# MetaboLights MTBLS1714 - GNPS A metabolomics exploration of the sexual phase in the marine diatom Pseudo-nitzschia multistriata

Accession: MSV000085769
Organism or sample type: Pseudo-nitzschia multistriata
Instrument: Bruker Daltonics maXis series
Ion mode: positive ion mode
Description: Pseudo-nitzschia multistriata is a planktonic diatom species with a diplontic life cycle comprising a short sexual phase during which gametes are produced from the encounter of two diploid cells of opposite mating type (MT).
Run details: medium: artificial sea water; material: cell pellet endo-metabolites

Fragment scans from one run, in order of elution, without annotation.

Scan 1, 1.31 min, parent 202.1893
peak_list = [(202.1892, 100), (146.1253, 2), (123.1228, 3), (103.0995, 3), (102.0966, 64), (85.0694, 5), (84.0852, 10), (67.0573, 2), (62.0635, 5)]

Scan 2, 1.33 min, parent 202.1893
peak_list = [(202.1892, 100), (123.1231, 5), (103.0999, 2), (102.0966, 60), (85.0693, 5), (84.0855, 6), (81.0739, 2), (62.0635, 5)]

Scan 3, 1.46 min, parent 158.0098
peak_list = [(116.9821, 14), (106.9971, 13), (81.0215, 5), (79.0253, 100), (72.9903, 5), (64.0013, 14)]

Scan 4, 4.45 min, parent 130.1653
peak_list = [(130.1652, 100), (86.1011, 5), (84.9641, 5), (74.1002, 23)]

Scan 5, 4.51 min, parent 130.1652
peak_list = [(130.1653, 100), (86.1013, 5), (84.9645, 5), (74.1005, 22)]

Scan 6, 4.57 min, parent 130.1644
peak_list = [(130.1652, 100), (86.1008, 5), (74.1004, 23)]

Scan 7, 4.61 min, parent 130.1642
peak_list = [(130.1655, 100), (84.9642, 4), (74.1006, 18)]

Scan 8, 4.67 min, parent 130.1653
peak_list = [(130.1652, 100), (86.1010, 5), (84.9640, 4), (74.1005, 24)]

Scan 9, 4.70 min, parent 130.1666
peak_list = [(130.1653, 100), (84.9647, 3), (74.1005, 20)]

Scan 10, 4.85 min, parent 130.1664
peak_list = [(130.1655, 100), (86.1012, 3), (74.1006, 24)]

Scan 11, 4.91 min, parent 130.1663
peak_list = [(130.1654, 100), (84.9637, 3), (74.1005, 20)]

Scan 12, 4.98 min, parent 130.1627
peak_list = [(130.1653, 100), (86.1007, 3), (74.1005, 20)]

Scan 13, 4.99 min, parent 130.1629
peak_list = [(130.1653, 100), (86.1005, 2), (74.1004, 21)]

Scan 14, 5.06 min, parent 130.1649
peak_list = [(130.1654, 100), (86.1007, 2), (74.1004, 22)]

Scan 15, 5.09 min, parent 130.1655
peak_list = [(130.1655, 100), (74.1004, 20)]

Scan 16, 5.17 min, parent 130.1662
peak_list = [(130.1655, 100), (88.9861, 1), (74.1006, 18), (57.0730, 1)]

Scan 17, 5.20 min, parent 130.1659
peak_list = [(130.1655, 100), (74.1005, 18), (57.0731, 2)]

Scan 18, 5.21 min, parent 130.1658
peak_list = [(130.1654, 100), (88.9865, 2), (86.1010, 1), (79.0015, 1), (74.1004, 19)]

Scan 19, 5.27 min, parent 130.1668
peak_list = [(130.1654, 100), (75.1039, 1), (74.1004, 21)]

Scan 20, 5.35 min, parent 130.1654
peak_list = [(130.1655, 100), (74.1004, 21)]

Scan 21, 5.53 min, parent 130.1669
peak_list = [(130.1654, 100), (86.1015, 1), (75.1041, 1), (74.1006, 21), (57.0730, 1)]

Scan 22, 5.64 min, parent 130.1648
peak_list = [(130.1654, 100), (75.1038, 1), (74.1005, 20), (57.0732, 1)]

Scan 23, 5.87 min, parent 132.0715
peak_list = [(132.0726, 5), (130.1654, 100), (74.1005, 24)]

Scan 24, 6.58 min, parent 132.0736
peak_list = [(132.0724, 3), (130.1653, 100), (74.1004, 21)]

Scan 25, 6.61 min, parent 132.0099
peak_list = [(130.1652, 100), (74.1003, 18), (57.0729, 2)]

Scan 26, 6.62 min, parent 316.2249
peak_list = [(316.2249, 76), (217.1360, 11), (216.1330, 100), (176.0993, 22), (159.0728, 12), (123.1229, 5), (115.0451, 6), (102.0961, 6), (99.0493, 13), (84.0855, 5)]

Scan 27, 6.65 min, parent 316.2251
peak_list = [(316.2250, 83), (260.1608, 3), (217.1361, 13), (216.1326, 100), (176.1001, 28), (159.0724, 9), (123.1228, 6), (115.0449, 5), (102.0965, 7), (99.0492, 13), (87.0486, 3), (85.0697, 5)]

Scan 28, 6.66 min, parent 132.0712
peak_list = [(132.0723, 4), (130.1653, 100), (74.1006, 23)]

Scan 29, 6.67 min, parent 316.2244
peak_list = [(316.2250, 70), (217.1358, 12), (216.1328, 100), (176.1000, 34), (159.0727, 8), (123.1233, 5), (115.0444, 6), (102.0968, 11), (99.0492, 13), (85.0694, 5), (84.0854, 6)]

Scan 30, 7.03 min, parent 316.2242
peak_list = [(316.2242, 45), (128.1135, 4), (123.1227, 23), (115.0449, 3), (103.1000, 5), (102.0964, 100), (84.0850, 14), (81.0740, 9)]

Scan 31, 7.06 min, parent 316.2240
peak_list = [(316.2248, 48), (184.1777, 5), (133.0557, 2), (128.1132, 4), (124.1262, 3), (123.1228, 24), (115.0444, 4), (103.0999, 7), (102.0965, 100), (95.0902, 2), (84.0851, 15), (81.0738, 7), (62.0632, 4)]

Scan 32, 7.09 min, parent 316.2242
peak_list = [(316.2245, 42), (184.1773, 3), (128.1124, 5), (123.1225, 20), (115.0445, 3), (103.1003, 5), (102.0963, 100), (84.0850, 13), (81.0736, 8)]

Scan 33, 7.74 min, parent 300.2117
peak_list = [(300.2115, 22), (216.1329, 42), (206.1562, 5), (202.1161, 31), (193.1474, 100), (159.0726, 12), (145.0572, 6), (123.1229, 39), (102.0966, 57), (99.0493, 14), (84.0853, 13), (81.0743, 16)]

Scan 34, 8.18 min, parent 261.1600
peak_list = [(123.1229, 29), (122.0605, 30), (120.0636, 100), (85.0693, 5), (84.0849, 6), (81.0741, 12), (80.0303, 7), (79.0593, 4), (63.0033, 6)]

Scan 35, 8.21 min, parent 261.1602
peak_list = [(219.1086, 6), (123.1229, 19), (122.0605, 26), (121.0669, 4), (120.0633, 100), (84.0850, 4), (81.0741, 14), (80.0302, 6), (63.0031, 4)]

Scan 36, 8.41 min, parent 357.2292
peak_list = [(357.2287, 17), (251.1686, 8), (250.1653, 100), (245.1596, 5), (217.1364, 8), (216.1327, 74), (202.1160, 20), (184.1416, 10), (159.0728, 22), (156.1096, 6), (145.0563, 8), (143.1009, 61), (123.1229, 34), (115.0447, 16), (102.0963, 8), (99.0493, 20), (84.0852, 17), (81.0743, 16)]

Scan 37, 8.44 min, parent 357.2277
peak_list = [(357.2281, 17), (250.1651, 100), (245.1599, 6), (242.1483, 5), (216.1325, 72), (202.1163, 23), (184.1419, 14), (159.0722, 24), (145.0562, 6), (143.1009, 56), (123.1229, 25), (115.0449, 13), (102.0965, 12), (99.0491, 19), (84.0850, 14), (81.0742, 14)]

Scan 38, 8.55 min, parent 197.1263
peak_list = [(197.1262, 52), (180.1177, 14), (179.1150, 100), (162.1067, 5), (161.1037, 31), (151.1193, 8), (137.1030, 6), (135.1236, 35), (134.1116, 5), (133.1077, 43), (119.0918, 5), (117.0759, 5), (115.0594, 4), (109.1067, 5), (107.0912, 38), (105.0754, 23), (105.0503, 4), (103.0598, 6), (95.0542, 7), (93.0746, 11), (91.0590, 34), (79.0584, 11), (77.0429, 12)]

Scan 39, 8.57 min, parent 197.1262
peak_list = [(197.1263, 40), (180.1182, 13), (179.1150, 100), (162.1068, 4), (161.1038, 24), (151.1186, 5), (137.1026, 4), (136.1270, 3), (135.1233, 41), (134.1107, 4), (133.1078, 36), (121.0706, 5), (119.0907, 3), (117.0752, 6), (115.0594, 3), (109.1069, 3), (107.0909, 34), (105.0751, 21), (105.0502, 3), (103.0594, 4), (95.0539, 3), (93.0745, 13), (91.0590, 32), (81.0744, 3), (79.0588, 7), (77.0429, 12), (67.0581, 4), (65.0420, 4)]

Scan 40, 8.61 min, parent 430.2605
peak_list = [(430.2603, 20), (298.2141, 3), (242.1495, 4), (217.1350, 10), (216.1329, 100), (176.1002, 4), (159.0732, 5), (123.1228, 15), (115.0447, 6), (102.0966, 4), (99.0493, 17), (87.0486, 5), (84.0853, 6), (81.0744, 9)]

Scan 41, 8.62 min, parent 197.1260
peak_list = [(197.1263, 51), (180.1191, 11), (179.1151, 100), (162.1066, 4), (161.1037, 30), (151.1186, 6), (137.1028, 3), (137.0663, 2), (136.1266, 6), (135.1234, 43), (134.1112, 5), (133.1077, 47), (121.0710, 5), (119.0914, 5), (117.0755, 4), (109.1066, 3), (108.0946, 4), (107.0911, 35), (105.0748, 15), (103.0594, 4), (95.0539, 3), (93.0748, 12), (91.0589, 30), (81.0744, 3), (79.0583, 10), (77.0427, 9), (67.0578, 3), (65.0424, 4)]

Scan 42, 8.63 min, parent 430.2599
peak_list = [(430.2591, 21), (298.2128, 2), (242.1493, 3), (217.1355, 13), (216.1325, 100), (176.1003, 4), (159.0728, 6), (124.1266, 2), (123.1228, 12), (115.0445, 6), (102.0964, 3), (99.0490, 16), (87.0487, 5), (84.0850, 5), (81.0744, 8)]

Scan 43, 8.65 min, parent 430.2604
peak_list = [(430.2607, 22), (242.1497, 5), (217.1360, 11), (216.1328, 100), (176.0996, 5), (159.0725, 6), (123.1230, 15), (115.0448, 6), (102.0970, 4), (99.0492, 16), (95.0907, 2), (87.0487, 3), (84.0855, 5), (81.0743, 8)]

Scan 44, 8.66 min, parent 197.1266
peak_list = [(197.1258, 46), (180.1183, 15), (179.1152, 100), (162.1072, 5), (161.1037, 35), (137.1024, 4), (137.0675, 4), (136.1270, 5), (135.1234, 48), (134.1117, 5), (133.1077, 43), (121.0706, 4), (119.0916, 6), (117.0759, 6), (109.1074, 4), (107.0910, 42), (105.0754, 20), (105.0503, 4), (103.0595, 6), (95.0545, 7), (93.0749, 20), (91.0590, 38), (81.0736, 4), (79.0586, 11), (77.0425, 12), (67.0578, 4), (65.0420, 5)]

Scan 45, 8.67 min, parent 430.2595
peak_list = [(430.2601, 19), (242.1496, 4), (217.1361, 12), (216.1326, 100), (176.1001, 4), (159.0728, 5), (123.1229, 15), (115.0450, 7), (102.0964, 5), (99.0492, 12), (87.0484, 3), (84.0854, 4), (81.0742, 6)]

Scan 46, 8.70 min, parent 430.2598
peak_list = [(430.2599, 18), (242.1490, 3), (217.1360, 12), (216.1327, 100), (176.0998, 4), (159.0728, 6), (123.1228, 14), (115.0447, 7), (102.0964, 4), (99.0493, 14), (87.0484, 3), (84.0851, 4), (81.0742, 6)]

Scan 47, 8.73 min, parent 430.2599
peak_list = [(430.2598, 18), (298.2131, 2), (242.1493, 4), (217.1361, 10), (216.1326, 100), (176.0996, 5), (159.0724, 6), (123.1230, 14), (115.0447, 7), (102.0969, 3), (99.0491, 12), (87.0488, 3), (84.0852, 5), (81.0743, 6)]

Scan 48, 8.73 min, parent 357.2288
peak_list = [(357.2291, 20), (324.2291, 6), (250.1652, 100), (245.1602, 8), (217.1370, 8), (216.1326, 71), (202.1164, 24), (184.1417, 10), (176.0998, 5), (159.0724, 16), (156.1094, 8), (145.0565, 12), (143.1010, 56), (123.1229, 35), (115.0445, 11), (102.0966, 12), (99.0492, 30), (84.0851, 17), (81.0741, 25)]

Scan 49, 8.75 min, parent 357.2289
peak_list = [(357.2283, 21), (341.2563, 4), (324.2305, 3), (291.2061, 3), (263.1723, 5), (251.1688, 3), (250.1650, 100), (245.1619, 5), (217.1357, 7), (216.1323, 65), (203.1200, 3), (202.1164, 20), (184.1416, 13), (176.0990, 6), (159.0726, 17), (156.1091, 5), (145.0564, 13), (143.1008, 57), (124.1264, 3), (123.1229, 32), (115.0445, 14), (102.0965, 11), (101.0279, 3), (99.0490, 25), (84.0854, 14), (81.0741, 16), (79.0585, 4), (73.0321, 3)]

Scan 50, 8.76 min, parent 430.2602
peak_list = [(430.2598, 20), (242.1491, 3), (217.1360, 11), (216.1327, 100), (176.1000, 6), (159.0727, 6), (123.1230, 13), (115.0447, 8), (102.0969, 5), (99.0492, 19), (87.0487, 4), (84.0855, 4), (81.0743, 7)]

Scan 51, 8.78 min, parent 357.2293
peak_list = [(357.2284, 16), (324.2302, 5), (263.1732, 5), (251.1683, 5), (250.1655, 100), (245.1618, 5), (217.1365, 9), (216.1330, 64), (203.1193, 3), (202.1163, 28), (184.1420, 9), (176.1003, 4), (159.0729, 20), (156.1093, 7), (145.0567, 12), (143.1013, 55), (124.1261, 4), (123.1234, 28), (115.0450, 11), (102.0969, 11), (101.0288, 3), (99.0492, 29), (87.0490, 4), (84.0854, 11), (81.0740, 18)]
